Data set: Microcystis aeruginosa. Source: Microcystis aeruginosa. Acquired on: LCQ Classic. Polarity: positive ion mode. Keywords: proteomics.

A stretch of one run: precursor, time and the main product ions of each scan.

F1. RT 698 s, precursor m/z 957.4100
370.005:28 691.262:18 708.389:70 709.255:18 726.331:545 727.377:89 744.293:614 745.291:135 822.100:11 840.251:12 911.336:10 939.252:999 940.283:154

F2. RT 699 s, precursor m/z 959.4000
708.658:22 709.433:46 710.318:17 726.306:123 727.349:456 728.286:109 744.288:216 745.257:780 746.292:185 823.169:16 841.086:21 912.293:16 940.237:999 941.268:319

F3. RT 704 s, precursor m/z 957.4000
369.722:11 599.438:10 708.350:47 709.447:18 726.265:419 727.266:62 743.637:22 744.266:610 745.295:123 840.277:19 911.330:14 922.313:18 939.239:999 940.315:144

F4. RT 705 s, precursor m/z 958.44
530.048:12 681.932:25 708.313:27 710.167:23 726.300:316 727.320:139 728.195:24 744.308:672 745.265:125 840.335:27 841.391:15 939.286:999 940.247:349 941.313:14

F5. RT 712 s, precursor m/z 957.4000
369.809:38 679.214:16 697.107:21 708.305:130 714.162:31 726.240:410 727.278:90 743.690:126 744.311:590 745.277:117 755.222:24 921.122:58 939.251:999 940.362:215

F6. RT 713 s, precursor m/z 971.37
353.906:19 453.035:23 540.376:21 691.294:39 708.133:116 726.251:377 727.353:86 728.837:44 740.243:52 744.225:457 745.250:220 758.192:126 953.373:999 954.415:226

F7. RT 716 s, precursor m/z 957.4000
356.715:38 369.711:25 608.911:25 681.137:50 708.182:160 726.247:603 727.332:128 744.310:999 745.136:233 773.204:41 804.580:40 840.057:27 939.323:999 940.224:222

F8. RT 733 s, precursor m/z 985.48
481.309:53 591.507:59 691.332:63 726.064:223 744.167:424 967.337:999

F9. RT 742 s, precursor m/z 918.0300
328.756:114 369.853:618 486.820:833 500.933:313 528.852:586 532.980:262 663.803:178 691.898:231 715.236:645 733.135:999 783.180:124 800.988:604 819.178:284 899.750:126

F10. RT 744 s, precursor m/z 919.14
369.849:909 486.752:320 500.810:253 528.841:205 532.772:119 665.336:110 692.001:559 692.949:103 715.115:852 733.062:999 734.207:118 801.069:653 819.049:178 899.869:91

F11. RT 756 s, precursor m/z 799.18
310.933:41 410.934:193 490.955:26 590.991:36 598.185:13 598.990:288 673.082:15 690.931:27 698.302:12 698.967:999

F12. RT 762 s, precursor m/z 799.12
311.003:34 410.206:19 410.893:179 590.889:31 599.006:262 672.949:15 690.922:10 698.946:999

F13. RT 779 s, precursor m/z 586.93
375.947:81 419.936:201 467.881:85 475.946:341 501.979:71 503.919:47 516.065:48 521.058:89 521.998:87 539.041:999 541.888:81 542.930:96 558.970:98 569.002:827

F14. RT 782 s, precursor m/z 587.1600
375.996:67 419.965:166 467.932:76 475.985:297 483.972:53 495.058:37 501.961:80 521.117:92 522.000:69 539.049:999 541.895:72 542.925:100 558.956:117 568.982:779

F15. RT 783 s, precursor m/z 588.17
419.910:72 420.955:110 476.004:119 476.969:274 503.021:58 522.064:75 522.984:68 539.056:206 540.038:999 542.952:106 543.960:113 559.953:126 569.002:89 570.009:822

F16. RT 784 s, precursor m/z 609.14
373.884:22 421.769:24 505.162:21 523.862:135 525.963:18 547.955:21 549.981:76 551.890:105 561.089:22 563.097:30 564.940:79 566.050:18 580.955:999 582.057:23

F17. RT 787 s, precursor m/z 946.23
369.893:414 486.928:328 528.924:288 532.973:149 556.855:389 649.836:164 668.028:132 685.884:82 691.905:94 715.124:865 719.893:396 733.046:999 828.910:250 846.968:327

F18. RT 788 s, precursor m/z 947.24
369.927:534 459.795:148 486.897:405 528.979:209 533.020:126 556.869:468 715.130:679 716.223:105 719.932:467 733.034:999 734.100:114 829.002:269 846.938:334 928.032:213

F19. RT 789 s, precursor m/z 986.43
595.043:32 656.161:69 690.258:92 708.183:217 726.114:57 755.166:38 772.506:56 773.241:999 868.458:33 869.175:336 871.346:46 887.182:57 942.115:43 968.229:428

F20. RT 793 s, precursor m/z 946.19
369.857:348 459.795:158 486.948:361 528.995:227 532.563:82 556.867:303 715.166:465 719.961:410 732.488:76 733.094:999 738.046:93 829.062:383 846.946:211 927.947:84

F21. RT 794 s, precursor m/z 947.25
369.939:690 459.818:169 487.051:512 529.026:480 532.961:309 556.851:403 715.224:995 716.168:219 719.918:850 733.253:999 734.256:244 829.018:434 847.049:399 927.880:316

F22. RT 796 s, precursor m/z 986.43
611.934:57 655.809:53 707.608:27 726.068:88 754.466:30 755.240:106 773.141:999 783.194:57 851.195:90 869.094:358 871.144:120 887.219:97 888.415:55 968.327:221

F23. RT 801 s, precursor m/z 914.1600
369.413:270 427.789:104 486.702:268 500.795:126 529.093:409 556.755:308 683.061:552 688.122:139 700.990:999 705.388:89 719.811:104 796.976:153 814.976:84 895.998:86

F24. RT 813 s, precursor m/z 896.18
369.963:534 409.999:106 483.002:56 486.833:508 528.938:380 556.919:365 618.209:76 641.912:88 665.126:969 669.328:89 670.018:460 683.086:999 779.058:276 797.163:212

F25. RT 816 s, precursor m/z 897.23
369.906:747 409.845:168 482.927:100 486.913:416 528.965:227 556.862:473 599.939:89 665.087:634 669.922:706 683.061:999 688.212:96 779.092:313 797.091:338 878.186:114

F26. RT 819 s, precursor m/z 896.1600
369.791:492 409.893:82 468.791:86 486.845:209 529.086:167 553.101:86 557.001:98 665.121:358 670.042:326 683.093:999 687.882:74 779.083:293 797.067:390 878.155:140

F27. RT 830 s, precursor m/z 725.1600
362.892:25 406.876:29 472.718:30 492.068:35 518.163:40 520.020:48 524.963:36 550.048:264 568.075:781 585.914:38 593.982:270 611.252:43 612.005:999 707.073:380

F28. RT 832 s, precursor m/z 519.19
222.807:125 336.990:275 364.871:145 404.961:442 407.953:168 433.015:125 433.951:384 435.938:956 436.866:207 447.899:305 474.045:238 490.925:999 492.055:274 500.952:329

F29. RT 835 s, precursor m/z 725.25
406.739:28 491.904:42 518.015:32 520.054:24 550.062:171 568.068:830 569.202:64 593.939:290 611.328:34 612.001:999 612.979:97 689.156:33 697.020:35 707.089:406

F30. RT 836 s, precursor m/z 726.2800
406.795:68 517.828:63 518.938:39 550.007:160 567.997:515 568.979:391 570.129:116 593.947:194 595.094:123 612.024:999 613.057:520 613.912:113 707.123:485 707.978:95

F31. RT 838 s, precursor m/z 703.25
535.105:44 536.779:36 564.934:115 576.566:27 617.897:50 629.268:106 631.298:76 632.085:34 639.388:47 656.682:93 683.768:33 685.038:999

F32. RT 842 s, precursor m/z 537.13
268.973:47 424.044:45 425.038:133 425.969:62 450.009:66 450.983:248 451.962:130 491.029:65 492.036:92 493.015:39 502.200:42 507.999:72 518.119:999 519.099:448

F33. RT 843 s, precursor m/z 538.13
270.982:34 408.044:42 424.034:31 425.989:156 433.995:33 451.936:298 452.965:39 463.087:52 491.962:32 493.071:107 509.020:106 510.020:36 519.064:999 520.075:272

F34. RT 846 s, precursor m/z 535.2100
224.957:34 268.947:86 406.014:36 424.057:147 432.092:47 449.947:330 450.992:41 461.100:60 490.053:53 491.033:79 501.070:37 507.024:104 517.120:999 518.136:131

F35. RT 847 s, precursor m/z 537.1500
268.905:41 407.020:35 424.053:37 425.004:103 425.972:57 449.900:74 451.004:206 452.008:81 490.970:79 492.090:51 508.071:74 518.120:999 519.159:379 520.190:55

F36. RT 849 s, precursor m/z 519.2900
265.209:378 308.926:379 338.060:612 404.905:774 433.011:999 435.246:650 436.182:306 459.884:452 462.050:579 474.081:416 491.015:807 500.786:982 502.012:424 502.895:378

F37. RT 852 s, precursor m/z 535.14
224.939:25 268.810:34 423.930:144 425.214:26 449.931:250 450.944:34 461.073:25 489.342:39 490.137:28 490.984:115 506.983:113 507.909:38 517.083:999 518.115:201

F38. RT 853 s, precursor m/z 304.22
91.086:353 212.050:999 213.123:30

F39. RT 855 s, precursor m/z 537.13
268.331:124 424.959:80 434.876:63 436.653:74 450.975:207 451.954:106 465.029:77 473.930:58 490.931:96 491.927:65 508.071:116 509.160:151 518.154:999 519.119:389

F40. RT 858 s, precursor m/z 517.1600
196.999:94 197.929:435 222.903:999 250.791:500 307.766:69 350.997:95 362.911:95 405.970:384 431.992:198 433.853:338 446.006:113 472.892:235 488.974:295 499.040:404

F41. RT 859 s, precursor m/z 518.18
196.942:95 197.905:330 222.908:999 223.905:157 250.739:541 405.919:436 431.966:202 433.899:285 445.944:123 472.849:210 473.938:88 488.984:267 489.976:89 499.012:336

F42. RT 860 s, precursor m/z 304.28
91.102:286 212.079:999 284.767:47

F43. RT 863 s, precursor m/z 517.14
196.933:72 197.888:376 222.874:999 250.758:439 350.937:67 362.917:89 405.099:60 405.982:286 431.994:196 433.871:260 445.970:137 472.914:136 488.968:254 499.022:381

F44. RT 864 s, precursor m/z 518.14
197.841:437 222.899:999 223.919:132 250.715:680 362.830:150 388.960:117 405.894:432 431.987:237 433.871:304 445.869:134 472.816:315 488.989:360 490.023:108 499.016:476

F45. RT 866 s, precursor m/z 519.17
197.912:959 223.081:433 223.748:799 225.054:736 250.895:579 251.784:795 352.105:521 434.801:562 473.907:800 474.932:999 490.061:713 500.195:870 500.871:589 502.051:527

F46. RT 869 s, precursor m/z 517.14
222.906:999 250.760:343 262.092:108 347.179:88 404.931:135 405.939:667 432.049:189 433.822:423 472.439:89 473.052:210 474.085:129 489.084:282 499.067:302 500.055:84

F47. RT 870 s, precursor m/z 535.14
196.938:375 197.935:475 198.863:204 264.887:515 265.945:549 266.983:122 423.931:142 449.961:245 488.983:114 489.997:414 490.962:192 516.039:584 517.030:999 517.957:132

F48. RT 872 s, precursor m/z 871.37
533.133:317 534.064:90 547.843:27 579.901:22 591.864:42 593.082:999 594.150:115 614.309:17 674.914:26 734.292:21 742.685:22 750.122:20 757.685:28 787.291:20

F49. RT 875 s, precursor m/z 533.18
196.903:536 197.917:469 264.898:999 265.843:73 292.839:183 336.959:120 419.988:60 421.949:213 447.959:152 488.016:71 488.961:301 505.003:142 515.039:674 516.014:102

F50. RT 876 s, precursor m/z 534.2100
196.946:533 197.915:457 264.904:999 265.953:162 292.808:192 336.970:215 419.939:74 421.970:173 447.923:121 488.942:365 504.927:158 515.048:559 516.010:256 517.116:121

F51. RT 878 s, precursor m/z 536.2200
197.014:113 198.983:146 264.962:88 266.957:185 335.198:92 424.102:141 449.943:331 451.307:102 489.917:85 490.919:205 506.980:110 517.163:999 518.058:141 519.029:81

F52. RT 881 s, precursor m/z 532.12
196.858:666 197.834:230 264.911:999 292.814:313 336.949:224 404.969:103 421.941:280 422.791:104 448.038:187 465.068:155 488.949:536 505.097:246 515.046:969 515.961:121

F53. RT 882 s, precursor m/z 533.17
196.789:118 197.905:419 264.915:999 291.763:161 293.000:120 336.752:54 353.159:52 421.000:125 423.863:54 448.301:76 464.769:93 472.112:65 489.048:312 514.790:403

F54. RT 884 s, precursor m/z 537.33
352.952:271 392.142:246 410.988:236 424.931:701 451.138:195 461.143:333 474.858:310 491.708:474 493.013:205 508.027:337 510.249:259 518.110:999 518.989:847 520.185:231

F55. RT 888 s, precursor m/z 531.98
196.925:376 292.878:182 349.875:234 405.142:999 416.389:149 422.735:247 461.319:270 476.336:125 488.945:260 515.196:164

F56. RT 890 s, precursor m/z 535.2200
268.720:48 389.770:41 416.035:43 421.994:69 423.963:52 449.928:220 451.158:43 466.781:81 490.002:91 500.811:26 506.849:119 516.046:48 517.078:999 518.154:196

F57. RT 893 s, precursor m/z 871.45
520.888:15 533.104:471 534.168:98 561.432:18 592.091:100 593.149:999 594.077:206 838.288:21

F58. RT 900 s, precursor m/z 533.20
196.921:478 197.863:491 264.891:999 265.956:130 292.969:71 336.932:106 421.919:99 447.953:122 488.150:171 489.031:396 490.030:79 504.860:153 515.033:611 516.039:106

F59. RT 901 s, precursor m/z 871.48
519.090:13 521.256:11 533.162:391 534.082:69 548.226:27 584.843:12 592.037:91 593.133:999 594.102:281 687.950:10 789.315:12

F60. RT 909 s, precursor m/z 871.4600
517.552:10 533.148:349 534.142:112 547.925:14 592.051:141 593.081:999 594.083:183
